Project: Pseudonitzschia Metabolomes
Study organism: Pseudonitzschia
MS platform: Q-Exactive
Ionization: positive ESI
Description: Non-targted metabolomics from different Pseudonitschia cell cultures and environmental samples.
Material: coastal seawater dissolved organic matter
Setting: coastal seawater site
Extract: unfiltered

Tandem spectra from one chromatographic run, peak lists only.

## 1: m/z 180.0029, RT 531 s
strong (>30%): 156.9871 174.9851
medium (5-30%): 97.9915 116.0022 174.9981 180.0034
weak (<5%): 134.0126

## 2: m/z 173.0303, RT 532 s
strong (>30%): 122.0193 150.0142
medium (5-30%): 99.0033 132.0036
weak (<5%): 97.0077 145.0354 173.0302

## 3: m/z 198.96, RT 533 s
strong (>30%): 106.9919 125.0025 158.0029
medium (5-30%): 97.0076 176.0134
weak (<5%): 78.9972 130.0078 148.0185

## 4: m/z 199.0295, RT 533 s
strong (>30%): 106.9919 125.0025 158.0029
medium (5-30%): 97.0076 176.0135
weak (<5%): 78.9972 130.0078 148.0185

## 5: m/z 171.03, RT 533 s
strong (>30%): 97.0077 120.0237 130.0081 148.0187
medium (5-30%): 78.9973
weak (<5%): 102.0131

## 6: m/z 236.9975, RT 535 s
strong (>30%): 97.0078 105.0337 163.1121 183.0236 185.0393 201.0341 211.0186 229.0292
medium (5-30%): 167.0287 173.0392

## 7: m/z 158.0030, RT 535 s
strong (>30%): 97.0078 106.9921 125.0027
medium (5-30%): 78.9973
weak (<5%): 130.0082 148.0187

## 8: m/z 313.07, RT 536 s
strong (>30%): 149.0236 177.0549 257.0041
medium (5-30%): 187.0348 203.0297 213.0146 213.0502 229.0092 257.0399 313.0661

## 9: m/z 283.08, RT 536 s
strong (>30%): 183.0235 201.0340 211.0548 229.0654 255.0446
medium (5-30%): 105.0336 149.0236 195.0123 239.0496 257.0602

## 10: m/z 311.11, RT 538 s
strong (>30%): 149.0237 177.0549
medium (5-30%): 201.0341 211.0187 229.0293 239.0498 257.0603 283.0395
weak (<5%): 183.0236 211.0543

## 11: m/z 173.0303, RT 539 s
strong (>30%): 122.0193 150.0143
medium (5-30%): 99.0033 132.0037
weak (<5%): 97.0077 104.0086 145.0354 173.0302

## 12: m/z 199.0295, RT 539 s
strong (>30%): 106.9919 125.0024 158.0029
medium (5-30%): 97.0076 176.0134
weak (<5%): 78.9971 130.0078 148.0184

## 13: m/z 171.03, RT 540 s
strong (>30%): 97.0077 120.0237 130.0081 148.0187
medium (5-30%): 78.9973
weak (<5%): 102.0131

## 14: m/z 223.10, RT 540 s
strong (>30%): 149.0235
medium (5-30%): 177.0548 178.9713

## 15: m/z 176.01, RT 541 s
strong (>30%): 106.9920 125.0026
medium (5-30%): 97.0077 148.0186 158.0031 166.0293 176.0136
weak (<5%): 78.9973 130.0082 138.0343

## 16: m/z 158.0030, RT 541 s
strong (>30%): 97.0077 106.9920 125.0025
medium (5-30%): 78.9972
weak (<5%): 148.0185 158.0029

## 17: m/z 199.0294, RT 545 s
strong (>30%): 106.9919 125.0025 158.0029
medium (5-30%): 97.0076 176.0134
weak (<5%): 78.9972 130.0078 148.0185

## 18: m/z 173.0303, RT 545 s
strong (>30%): 122.0193 150.0142
medium (5-30%): 99.0033 132.0036
weak (<5%): 97.0077 145.0354 173.0302

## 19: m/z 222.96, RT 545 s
strong (>30%): 149.0236 222.9614
medium (5-30%): 177.0549 178.9714
weak (<5%): 176.9810 194.9662 199.9967

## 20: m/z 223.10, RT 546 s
strong (>30%): 149.0235
medium (5-30%): 177.0548 178.9713
weak (<5%): 176.9809 194.9662 199.9967

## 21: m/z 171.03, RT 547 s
strong (>30%): 97.0077 120.0237 130.0080 148.0186
medium (5-30%): 78.9973
weak (<5%): 102.0131

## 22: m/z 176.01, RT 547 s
strong (>30%): 106.9921 125.0027
medium (5-30%): 97.0078 148.0187 158.0032 166.0293 176.0137
weak (<5%): 78.9973 130.0081 138.0343

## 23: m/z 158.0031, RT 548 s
strong (>30%): 97.0076 106.9919 125.0025
medium (5-30%): 78.9972
weak (<5%): 130.0078 148.0185 158.0029

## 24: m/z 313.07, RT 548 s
strong (>30%): 149.0237 177.0549 257.0041
medium (5-30%): 187.0343 257.0401 313.0662
weak (<5%): 203.0300 213.0513 229.0086 302.9447

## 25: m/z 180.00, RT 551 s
strong (>30%): 156.9871 174.9851
medium (5-30%): 97.9916 113.9639 116.0020 174.9982
weak (<5%): 131.9745 134.0127 149.0235 180.0034

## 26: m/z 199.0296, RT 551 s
strong (>30%): 106.9919 125.0024 158.0029
medium (5-30%): 97.0076 176.0134
weak (<5%): 78.9971 130.0078 148.0185

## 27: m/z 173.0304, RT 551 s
strong (>30%): 122.0192 150.0142
medium (5-30%): 99.0033 132.0036
weak (<5%): 97.0077 104.0085 145.0354 173.0302

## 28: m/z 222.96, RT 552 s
strong (>30%): 149.0236 178.9714 222.9614
medium (5-30%): 176.9809 177.0549 194.9662 199.9967

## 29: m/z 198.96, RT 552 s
strong (>30%): 106.9920 125.0026 158.0031
medium (5-30%): 78.9973 97.0077 176.0136
weak (<5%): 148.0187

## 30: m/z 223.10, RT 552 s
strong (>30%): 149.0236 178.9714
medium (5-30%): 176.9809 177.0549 194.9664 199.9968
weak (<5%): 166.9716

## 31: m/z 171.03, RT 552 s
strong (>30%): 97.0077 120.0237 130.0081 148.0186
medium (5-30%): 78.9973
weak (<5%): 102.0131

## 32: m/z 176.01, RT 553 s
strong (>30%): 106.9921 125.0026
medium (5-30%): 97.0077 148.0186 158.0031 166.0293 176.0136
weak (<5%): 78.9973 130.0081 138.0343

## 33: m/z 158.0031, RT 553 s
strong (>30%): 97.0076 106.9919 125.0025
medium (5-30%): 78.9972
weak (<5%): 130.0078 148.0185 158.0029

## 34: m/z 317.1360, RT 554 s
strong (>30%): 317.1363
medium (5-30%): 81.0702 95.0856 105.0700 109.1014 157.1013 171.1172 257.1535 271.1695 299.1630

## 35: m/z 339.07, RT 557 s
strong (>30%): 149.0237 177.0550
medium (5-30%): 239.0501 257.0605 283.0400 339.0665
weak (<5%): 153.0508 211.0182 229.0295 328.9450

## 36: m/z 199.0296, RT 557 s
strong (>30%): 106.9920 125.0025 158.0030
medium (5-30%): 97.0077 176.0135
weak (<5%): 78.9972 130.0079 148.0186

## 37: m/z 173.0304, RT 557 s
strong (>30%): 122.0193 150.0143
medium (5-30%): 99.0033 132.0036
weak (<5%): 97.0077 104.0085 145.0354 173.0302

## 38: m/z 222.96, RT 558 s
strong (>30%): 149.0237 178.9715 222.9615
medium (5-30%): 176.9810 177.0550 194.9664 199.9969
weak (<5%): 166.9716

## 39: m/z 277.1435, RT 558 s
strong (>30%): 84.9600 149.0237 212.9467 230.9575
medium (5-30%): 175.0759 179.1073 194.9661 203.0707 235.9917 277.1436

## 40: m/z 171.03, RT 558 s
strong (>30%): 97.0078 120.0237 130.0081 148.0187
medium (5-30%): 78.9973
weak (<5%): 102.0131

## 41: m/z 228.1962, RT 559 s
strong (>30%): 81.0701 83.0857 95.0856 109.1012 175.1483
medium (5-30%): 93.0700 97.1012 119.0856 133.1012 193.1588

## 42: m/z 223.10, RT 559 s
strong (>30%): 149.0236 178.9714
medium (5-30%): 176.9809 177.0549 194.9663 199.9968
weak (<5%): 166.9715 194.9913

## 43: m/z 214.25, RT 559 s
strong (>30%): 214.2534
medium (5-30%): 131.9301 149.9408 150.0145 188.9735 208.9797
weak (<5%): 90.9035 122.0196 190.9689 206.9841

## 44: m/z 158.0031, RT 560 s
strong (>30%): 97.0077 106.9920 125.0026
medium (5-30%): 78.9972
weak (<5%): 130.0079 148.0186 158.0030

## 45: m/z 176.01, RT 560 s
strong (>30%): 106.9921 125.0027
medium (5-30%): 97.0078 148.0187 158.0032 166.0294 176.0137
weak (<5%): 78.9973 130.0080 138.0343

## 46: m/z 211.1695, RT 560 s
strong (>30%): 81.0702 83.0858 95.0857 109.1014 119.0858 133.1014 175.1485
medium (5-30%): 93.0701 97.1014 193.1591

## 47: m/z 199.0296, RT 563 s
strong (>30%): 106.9919 125.0025 158.0029
medium (5-30%): 97.0076 176.0134
weak (<5%): 78.9972 130.0078 148.0185

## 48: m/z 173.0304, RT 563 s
strong (>30%): 122.0193 150.0142
medium (5-30%): 99.0033 132.0036 173.0302
weak (<5%): 97.0077 104.0085 145.0354

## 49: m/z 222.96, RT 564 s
strong (>30%): 149.0237 178.9715 222.9615
medium (5-30%): 176.9810 177.0549 194.9664 199.9969
weak (<5%): 166.9715 194.9915 196.9818

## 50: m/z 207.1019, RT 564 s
strong (>30%): 189.0913
medium (5-30%): 105.0700 115.9643 119.0857 133.1015 147.0806 161.0965 207.1018
weak (<5%): 91.0544 133.9748

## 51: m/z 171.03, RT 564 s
strong (>30%): 97.0078 120.0238 130.0081 148.0187
medium (5-30%): 78.9973
weak (<5%): 102.0131

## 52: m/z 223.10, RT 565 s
strong (>30%): 149.0237 178.9715
medium (5-30%): 176.9809 177.0549 194.9664 199.9969
weak (<5%): 166.9715 194.9914 196.9820

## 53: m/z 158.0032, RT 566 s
strong (>30%): 97.0077 106.9920 125.0025
medium (5-30%): 78.9972
weak (<5%): 130.0079 148.0186 158.0030

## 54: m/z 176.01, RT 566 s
strong (>30%): 106.9921 125.0027
medium (5-30%): 97.0078 148.0187 158.0032 166.0294 176.0137
weak (<5%): 78.9973 130.0081 138.0343

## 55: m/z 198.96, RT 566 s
strong (>30%): 106.9919 125.0025 158.0029
medium (5-30%): 97.0076 176.0134
weak (<5%): 78.9972 130.0078 148.0185

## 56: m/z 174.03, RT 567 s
strong (>30%): 122.0195 123.0231 150.0145 151.0182
medium (5-30%): 97.0078 99.0034 132.0038 133.0075
weak (<5%): 145.0354

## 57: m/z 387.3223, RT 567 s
strong (>30%): 115.0868
medium (5-30%): 116.0708 351.3014 369.3121 387.3218
weak (<5%): 133.0971 141.0659 157.0977 333.2899 370.2958

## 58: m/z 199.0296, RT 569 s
strong (>30%): 106.9919 125.0025 158.0029
medium (5-30%): 97.0076 176.0134
weak (<5%): 78.9972 130.0078 148.0185

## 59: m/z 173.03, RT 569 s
strong (>30%): 122.0192 150.0142
medium (5-30%): 99.0033 132.0036 173.0302
weak (<5%): 97.0077 104.0085 145.0353

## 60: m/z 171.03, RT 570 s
strong (>30%): 97.0077 120.0237 130.0081 148.0186
medium (5-30%): 78.9973
weak (<5%): 102.0130

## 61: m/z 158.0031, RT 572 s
strong (>30%): 97.0076 106.9919 125.0025
medium (5-30%): 78.9972
weak (<5%): 130.0078 148.0185 158.0029

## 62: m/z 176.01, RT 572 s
strong (>30%): 106.9921 125.0026
medium (5-30%): 97.0077 148.0186 158.0031 166.0293 176.0136
weak (<5%): 78.9973 130.0080 138.0343

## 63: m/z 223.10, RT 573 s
strong (>30%): 149.0236 178.9714
medium (5-30%): 176.9809 177.0549 194.9663 199.9968
weak (<5%): 166.9715 194.9913 196.9823

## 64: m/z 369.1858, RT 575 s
strong (>30%): 207.0449 351.1756 369.1852
medium (5-30%): 163.1487 189.0340 277.1592 325.1957 333.1642 343.2071
weak (<5%): 95.0856

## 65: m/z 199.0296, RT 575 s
strong (>30%): 106.9919 125.0025 158.0029
medium (5-30%): 97.0076 176.0134
weak (<5%): 78.9972 130.0078 148.0185

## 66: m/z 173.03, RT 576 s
strong (>30%): 122.0193 150.0142
medium (5-30%): 99.0033 132.0036 173.0302
weak (<5%): 97.0077 104.0085 145.0354

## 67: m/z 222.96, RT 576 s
strong (>30%): 149.0237 178.9715 222.9615
medium (5-30%): 176.9809 177.0549 194.9665 199.9969
weak (<5%): 166.9715 194.9916 196.9819

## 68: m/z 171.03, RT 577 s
strong (>30%): 97.0077 120.0237 130.0081 148.0187
medium (5-30%): 78.9973
weak (<5%): 102.0131

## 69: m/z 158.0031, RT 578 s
strong (>30%): 97.0077 106.9920 125.0025
medium (5-30%): 78.9972
weak (<5%): 130.0079 148.0186 158.0030

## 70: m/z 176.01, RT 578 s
strong (>30%): 106.9921 125.0027
medium (5-30%): 97.0078 138.0343 148.0187 158.0032 166.0294 176.0137
weak (<5%): 78.9973 130.0081

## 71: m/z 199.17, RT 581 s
strong (>30%): 106.9919 125.0024 158.0029
medium (5-30%): 97.0076 176.0134
weak (<5%): 78.9971 111.1168 130.0078 148.0185

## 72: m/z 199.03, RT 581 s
strong (>30%): 106.9919 125.0024 158.0029
medium (5-30%): 97.0076 148.0184 176.0133
weak (<5%): 78.9971 130.0078

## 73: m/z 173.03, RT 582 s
strong (>30%): 122.0192 150.0142
medium (5-30%): 99.0033 132.0036 173.0301
weak (<5%): 97.0076 104.0085 145.0353

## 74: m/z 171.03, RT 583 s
strong (>30%): 97.0077 120.0237 130.0080 148.0186
medium (5-30%): 78.9973
weak (<5%): 102.0130 143.0397

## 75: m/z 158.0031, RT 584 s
strong (>30%): 97.0077 106.9920 125.0025
medium (5-30%): 78.9972
weak (<5%): 130.0079 148.0186 158.0030

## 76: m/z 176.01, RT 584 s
strong (>30%): 106.9921 125.0027
medium (5-30%): 97.0078 138.0343 148.0187 158.0032 166.0294 176.0137
weak (<5%): 78.9973 130.0081

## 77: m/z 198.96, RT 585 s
strong (>30%): 106.9919 125.0025 158.0029
medium (5-30%): 97.0076 176.0134
weak (<5%): 78.9972 130.0078 148.0185

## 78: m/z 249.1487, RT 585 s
strong (>30%): 179.0706 231.1385 249.1488
medium (5-30%): 85.0663 121.1014 175.0757 184.9696 189.1277 213.1280 225.9309

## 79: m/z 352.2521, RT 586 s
strong (>30%): 124.0066 334.2415
medium (5-30%): 81.0703 83.0859 95.0857 105.9959 109.1014 252.2690 328.9463 352.2533

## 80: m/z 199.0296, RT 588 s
strong (>30%): 106.9919 125.0025 158.0029
medium (5-30%): 97.0076 176.0134
weak (<5%): 78.9972 130.0078 148.0185

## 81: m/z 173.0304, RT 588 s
strong (>30%): 122.0192 150.0142
medium (5-30%): 99.0033 132.0036 173.0302
weak (<5%): 97.0076 104.0085 145.0354

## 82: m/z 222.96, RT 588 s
strong (>30%): 149.0237 178.9715 222.9615
medium (5-30%): 176.9809 177.0550 194.9664 199.9968
weak (<5%): 166.9714 194.9915 196.9817

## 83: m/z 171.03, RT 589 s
strong (>30%): 97.0078 120.0238 130.0081 148.0187
medium (5-30%): 78.9973
weak (<5%): 102.0131

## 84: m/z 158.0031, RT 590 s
strong (>30%): 97.0077 106.9920 125.0025
medium (5-30%): 78.9972
weak (<5%): 130.0079 148.0185 158.0030

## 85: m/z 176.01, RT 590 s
strong (>30%): 106.9921 125.0027
medium (5-30%): 97.0078 138.0343 148.0187 158.0032 166.0294 176.0137
weak (<5%): 78.9973 130.0080

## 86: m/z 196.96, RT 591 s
strong (>30%): 186.9776 196.9617
medium (5-30%): 168.9666 179.1069 194.9664
weak (<5%): 95.0842 107.0842 113.9624 135.1170 158.9831

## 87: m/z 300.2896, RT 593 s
strong (>30%): 300.2899
medium (5-30%): 100.0759 104.0708 282.2793
weak (<5%): 85.1015 95.0857 100.1123 276.9482 277.1577 294.9567

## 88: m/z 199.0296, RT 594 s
strong (>30%): 106.9920 125.0025 158.0030
medium (5-30%): 97.0077 148.0186 176.0135
weak (<5%): 78.9972 130.0079

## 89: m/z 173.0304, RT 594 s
strong (>30%): 122.0193 150.0142
medium (5-30%): 99.0033 132.0036 173.0302
weak (<5%): 97.0077 104.0086 145.0354

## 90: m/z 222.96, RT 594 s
strong (>30%): 149.0237 178.9716 222.9616
medium (5-30%): 176.9810 177.0550 194.9665 194.9915 199.9970
weak (<5%): 166.9719 181.9865

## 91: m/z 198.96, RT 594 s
strong (>30%): 106.9920 125.0026 158.0031
medium (5-30%): 78.9973 97.0077 176.0136
weak (<5%): 130.0079 148.0186

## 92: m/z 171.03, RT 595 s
strong (>30%): 97.0078 120.0238 130.0081 148.0187
medium (5-30%): 78.9973
weak (<5%): 102.0131 143.0398

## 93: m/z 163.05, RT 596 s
strong (>30%): 140.0301 163.0462
medium (5-30%): 122.0195 138.0344 139.9862
weak (<5%): 97.0078

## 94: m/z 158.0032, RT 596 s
strong (>30%): 97.0077 106.9920 125.0025
medium (5-30%): 78.9973
weak (<5%): 130.0079 148.0186 158.0030

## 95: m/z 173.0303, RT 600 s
strong (>30%): 122.0192 150.0141
medium (5-30%): 99.0032 132.0036 173.0301
weak (<5%): 97.0076 104.0085 145.0353

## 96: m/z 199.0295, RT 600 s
strong (>30%): 106.9919 125.0025 158.0029
medium (5-30%): 97.0076 148.0185 176.0134
weak (<5%): 78.9972 130.0078

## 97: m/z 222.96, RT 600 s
strong (>30%): 149.0237 178.9715 222.9615
medium (5-30%): 176.9809 177.0550 194.9664 194.9917 199.9969
weak (<5%): 166.9715 196.9821

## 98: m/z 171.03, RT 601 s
strong (>30%): 97.0078 120.0238 130.0081 148.0187
medium (5-30%): 78.9973
weak (<5%): 102.0131 143.0398

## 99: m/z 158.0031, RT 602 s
strong (>30%): 97.0076 106.9919 125.0025
medium (5-30%): 78.9972
weak (<5%): 120.0236 130.0078 148.0185 158.0029

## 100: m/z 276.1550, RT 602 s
strong (>30%): 224.9279 252.9223 276.1553
medium (5-30%): 168.9911 184.9865 240.2695 253.0845 265.0905
weak (<5%): 196.9333 210.9522

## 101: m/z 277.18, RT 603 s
strong (>30%): 147.0443 165.0550 221.1176
medium (5-30%): 95.0855 119.0863 203.1069 212.9467 230.9578 259.1698 277.1804

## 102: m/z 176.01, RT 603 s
strong (>30%): 106.9921 125.0027 166.0293
medium (5-30%): 97.0078 138.0343 148.0187 158.0032 176.0137
weak (<5%): 78.9973 130.0080

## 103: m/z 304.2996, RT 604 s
strong (>30%): 91.0544 304.2999
medium (5-30%): 212.2377

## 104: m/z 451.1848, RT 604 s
strong (>30%): 405.1533
medium (5-30%): 387.1425 410.1579 428.1691
weak (<5%): 105.0701 359.1480 377.1583 423.1622

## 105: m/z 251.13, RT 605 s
strong (>30%): 149.0237 178.9715 222.9616
medium (5-30%): 177.0550 240.9720
weak (<5%): 95.0857 194.9666 204.9433 215.1795 233.1545

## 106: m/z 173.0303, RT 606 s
strong (>30%): 122.0192 150.0142
medium (5-30%): 99.0033 132.0036 173.0302
weak (<5%): 97.0076 104.0085 145.0353

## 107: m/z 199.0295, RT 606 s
strong (>30%): 106.9919 125.0025 158.0029
medium (5-30%): 97.0076 148.0185 176.0135
weak (<5%): 78.9972 130.0078

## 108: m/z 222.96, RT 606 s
strong (>30%): 149.0237 176.9810 178.9715 199.9969 222.9615
medium (5-30%): 177.0550 194.9663 194.9915
weak (<5%): 158.9718 166.9714

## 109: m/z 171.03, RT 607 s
strong (>30%): 97.0077 120.0237 130.0081 148.0186
medium (5-30%): 78.9973
weak (<5%): 102.0130 143.0397

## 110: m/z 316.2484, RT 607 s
strong (>30%): 76.0397
medium (5-30%): 83.0857 97.1014 109.1013 121.1014 135.1170 149.1327 188.1161 205.1958 298.2374

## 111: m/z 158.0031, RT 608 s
strong (>30%): 97.0076 106.9919 125.0025
medium (5-30%): 78.9972 148.0185
weak (<5%): 120.0236 130.0078 158.0029

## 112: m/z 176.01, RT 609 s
strong (>30%): 106.9921 125.0027 166.0294
medium (5-30%): 97.0078 138.0343 148.0187 158.0032 176.0137
weak (<5%): 78.9973 130.0080

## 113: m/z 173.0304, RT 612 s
strong (>30%): 122.0192 150.0142
medium (5-30%): 99.0033 132.0036 173.0302
weak (<5%): 97.0077 104.0085 145.0353

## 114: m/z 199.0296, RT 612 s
strong (>30%): 106.9920 125.0025 158.0030
medium (5-30%): 97.0077 148.0185 176.0135
weak (<5%): 78.9972 130.0079

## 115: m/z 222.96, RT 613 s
strong (>30%): 149.0236 176.9809 178.9715 199.9969 222.9615
medium (5-30%): 167.0859 177.0551 194.9666 194.9915 195.0808

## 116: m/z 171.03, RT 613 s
strong (>30%): 97.0078 120.0238 130.0081 148.0187
medium (5-30%): 78.9973
weak (<5%): 102.0131 143.0397

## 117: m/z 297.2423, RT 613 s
strong (>30%): 81.0702 95.0858 101.0599 109.1014 111.0445 121.1013 137.0962 167.0856 223.0760 279.2318

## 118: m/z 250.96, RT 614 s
strong (>30%): 167.0858 195.0808 222.9615 223.0759
medium (5-30%): 177.0701 178.0780 178.9715 179.0858 233.0601 240.9719
